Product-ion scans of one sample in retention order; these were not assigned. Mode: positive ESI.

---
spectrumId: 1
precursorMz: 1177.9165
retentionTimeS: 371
MZ: [339.270, 357.280, 358.284, 359.286, 375.291, 376.294, 785.593, 786.597]
h: [49, 1000, 249, 32, 173, 45, 109, 55]

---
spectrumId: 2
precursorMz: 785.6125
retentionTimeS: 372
MZ: [339.270, 355.264, 356.268, 357.280, 358.283, 359.286, 373.274, 375.290]
h: [72, 106, 35, 1000, 269, 32, 60, 31]

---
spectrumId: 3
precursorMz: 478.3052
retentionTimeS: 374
MZ: [149.099, 189.129, 306.281, 307.284]
h: [103, 63, 1000, 265]

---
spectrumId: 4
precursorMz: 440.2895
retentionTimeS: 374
MZ: [95.090, 109.105, 133.105, 149.098, 159.119, 161.136, 185.135, 187.151, 189.130, 268.267, 299.260, 300.263, 421.347, 437.350]
h: [56, 57, 54, 140, 60, 53, 66, 72, 59, 132, 1000, 204, 92, 99]

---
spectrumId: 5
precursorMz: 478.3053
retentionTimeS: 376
MZ: [93.074, 107.089, 109.106, 135.120, 147.119, 149.099, 150.102, 175.115, 184.075, 189.130, 203.146, 306.281, 307.284, 339.274]
h: [44, 47, 44, 61, 51, 558, 85, 76, 53, 271, 55, 1000, 244, 59]

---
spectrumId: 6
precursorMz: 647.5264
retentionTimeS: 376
MZ: [95.089, 109.105, 121.105, 123.120, 135.119, 137.135, 223.173, 243.210, 261.224, 262.228, 279.234, 280.238, 297.244, 298.247]
h: [65, 42, 41, 46, 41, 40, 31, 46, 204, 49, 1000, 182, 241, 48]

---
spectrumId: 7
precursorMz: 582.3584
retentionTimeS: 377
MZ: [146.063, 147.066, 174.058, 175.061, 192.068, 193.071, 245.155, 337.254, 355.265, 356.268]
h: [1000, 94, 621, 67, 865, 98, 46, 31, 667, 195]

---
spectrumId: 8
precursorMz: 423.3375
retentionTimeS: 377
MZ: [93.074, 107.089, 121.104, 123.046, 137.065, 147.121, 149.099, 149.134, 150.103, 159.120, 161.135, 175.113, 189.130, 203.145]
h: [41, 51, 64, 40, 37, 57, 1000, 76, 127, 54, 34, 37, 118, 68]

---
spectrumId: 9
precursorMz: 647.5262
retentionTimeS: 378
MZ: [95.090, 109.105, 121.104, 123.120, 135.119, 137.137, 243.212, 261.224, 262.226, 279.234, 280.238, 297.244, 298.247, 315.255]
h: [68, 44, 32, 68, 43, 32, 49, 190, 51, 1000, 191, 263, 62, 38]

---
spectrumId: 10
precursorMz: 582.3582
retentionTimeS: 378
MZ: [146.063, 147.066, 174.058, 175.061, 192.068, 193.072, 245.157, 337.256, 355.266, 356.269]
h: [1000, 113, 628, 77, 838, 94, 52, 30, 732, 205]

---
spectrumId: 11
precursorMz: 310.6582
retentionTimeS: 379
MZ: [123.048, 133.105, 186.025, 199.149, 202.018, 204.037, 220.031, 222.048, 230.016, 238.040, 240.057, 248.026, 266.036, 284.046]
h: [189, 111, 160, 103, 118, 136, 296, 139, 235, 340, 190, 599, 1000, 160]

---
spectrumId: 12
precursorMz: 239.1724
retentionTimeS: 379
MZ: [67.060, 81.075, 83.017, 95.089, 109.104, 111.084, 119.088, 123.119, 125.098, 137.100, 139.080, 153.095, 165.095, 221.156]
h: [180, 200, 387, 250, 1000, 121, 211, 281, 300, 322, 168, 505, 445, 212]

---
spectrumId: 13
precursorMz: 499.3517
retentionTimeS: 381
MZ: [131.074, 133.103, 149.101, 184.077, 275.205, 333.241, 461.287, 461.797, 462.287, 479.309, 496.311, 497.178, 497.324, 497.806]
h: [53, 43, 53, 52, 106, 109, 128, 50, 40, 56, 58, 40, 1000, 145]

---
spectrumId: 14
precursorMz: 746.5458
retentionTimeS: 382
MZ: [103.079, 117.095, 131.073, 132.077, 175.136, 189.115, 247.157, 305.199, 679.462]
h: [116, 103, 1000, 67, 102, 136, 68, 30, 83]

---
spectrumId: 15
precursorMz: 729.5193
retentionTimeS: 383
MZ: [103.079, 117.094, 131.074, 132.077, 175.135, 189.115]
h: [159, 102, 1000, 75, 86, 71]

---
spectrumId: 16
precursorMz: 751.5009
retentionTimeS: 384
MZ: [131.073, 132.078, 189.115, 279.234, 679.462, 680.462, 681.468]
h: [365, 111, 118, 113, 1000, 368, 91]

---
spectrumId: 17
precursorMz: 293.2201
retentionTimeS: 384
MZ: [91.058, 93.073, 95.053, 95.089, 105.075, 107.090, 121.067, 131.089, 147.120, 149.100, 151.115, 152.119, 163.117, 177.126]
h: [55, 57, 119, 102, 65, 65, 67, 71, 56, 51, 1000, 71, 55, 63]

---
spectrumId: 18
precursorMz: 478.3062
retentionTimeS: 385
MZ: [107.089, 121.104, 123.122, 147.119, 149.098, 149.135, 159.120, 184.078, 189.130, 306.281, 337.274, 338.279, 411.325, 475.292]
h: [118, 128, 94, 130, 272, 97, 102, 97, 246, 317, 1000, 378, 124, 157]

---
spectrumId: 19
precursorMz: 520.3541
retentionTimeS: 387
MZ: [86.100, 104.110, 125.003, 184.076, 185.079, 337.275, 502.330]
h: [46, 229, 61, 1000, 61, 31, 42]

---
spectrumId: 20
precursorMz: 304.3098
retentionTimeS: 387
MZ: [91.058, 92.060, 212.240, 213.241]
h: [977, 56, 1000, 107]

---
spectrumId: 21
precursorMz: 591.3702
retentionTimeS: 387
MZ: [116.074, 188.146, 189.149, 222.130, 223.133, 229.157, 335.213, 336.216, 337.218, 363.207, 364.211, 476.291]
h: [64, 284, 56, 597, 102, 53, 1000, 267, 41, 420, 111, 80]

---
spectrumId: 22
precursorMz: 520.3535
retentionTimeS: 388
MZ: [86.100, 104.110, 125.003, 184.076, 185.079, 258.112, 337.275, 502.329]
h: [49, 243, 68, 1000, 64, 31, 30, 39]

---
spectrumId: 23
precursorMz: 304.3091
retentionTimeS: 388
MZ: [91.058, 92.061, 105.074, 107.088, 135.118, 147.122, 212.240, 213.244]
h: [979, 40, 38, 45, 33, 42, 1000, 91]

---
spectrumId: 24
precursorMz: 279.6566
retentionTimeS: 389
MZ: [86.100, 104.111, 112.994, 125.002, 136.934, 154.944, 162.950, 172.955, 180.961, 184.075, 190.964, 198.971, 210.970, 235.003]
h: [208, 439, 192, 256, 245, 147, 180, 154, 160, 1000, 154, 259, 151, 161]

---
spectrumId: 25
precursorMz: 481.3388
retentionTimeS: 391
MZ: [107.090, 147.121, 149.099, 161.137, 173.134, 175.115, 189.129, 337.280, 397.273, 398.279, 411.325, 412.327, 429.339, 479.275]
h: [115, 119, 330, 126, 104, 118, 149, 114, 1000, 210, 366, 112, 173, 141]

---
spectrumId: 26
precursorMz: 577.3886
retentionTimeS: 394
MZ: [97.069, 109.068, 141.021, 159.031, 253.196, 257.191, 258.193, 271.206, 365.322, 383.332, 384.334, 401.344, 402.349, 575.356]
h: [165, 181, 495, 115, 83, 357, 80, 191, 135, 1000, 302, 313, 90, 81]

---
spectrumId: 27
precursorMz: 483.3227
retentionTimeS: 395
MZ: [131.072, 308.296, 309.300, 310.304, 446.286, 481.329]
h: [35, 1000, 381, 43, 41, 233]

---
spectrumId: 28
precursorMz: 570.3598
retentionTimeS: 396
MZ: [117.094, 120.048, 121.052, 131.073, 162.058, 163.060, 180.069, 202.162, 242.288, 355.265, 356.270, 534.339, 534.843, 568.346]
h: [112, 753, 96, 198, 1000, 115, 485, 94, 134, 547, 172, 142, 232, 94]

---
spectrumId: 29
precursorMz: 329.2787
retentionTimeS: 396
MZ: [81.074, 93.073, 95.089, 107.089, 109.105, 121.104, 123.120, 133.105, 135.120, 147.120, 149.135, 161.135, 261.223, 279.234]
h: [700, 318, 1000, 278, 666, 407, 249, 269, 389, 274, 217, 211, 327, 303]

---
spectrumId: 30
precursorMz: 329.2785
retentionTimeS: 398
MZ: [81.074, 93.073, 95.089, 107.088, 109.105, 119.088, 121.104, 123.120, 133.103, 135.119, 147.119, 161.136, 261.223, 279.234]
h: [703, 329, 1000, 368, 761, 220, 416, 303, 208, 338, 239, 285, 292, 251]

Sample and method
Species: Mus musculus
Instrument: impact
Preparation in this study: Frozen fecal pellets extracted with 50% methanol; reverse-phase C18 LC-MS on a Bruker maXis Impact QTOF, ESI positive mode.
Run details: method: LC-MS C18 positive ESI, maXis Impact; treatment: uninfected control; material: feces; health: healthy; time: day 14 post-infection; latitude and longitude as deposited: 32.84 N, 117.26 W; extract: 50% methanol; infection phase: post
Tags: Chagas, fecal, Trypanosoma cruzi
MassIVE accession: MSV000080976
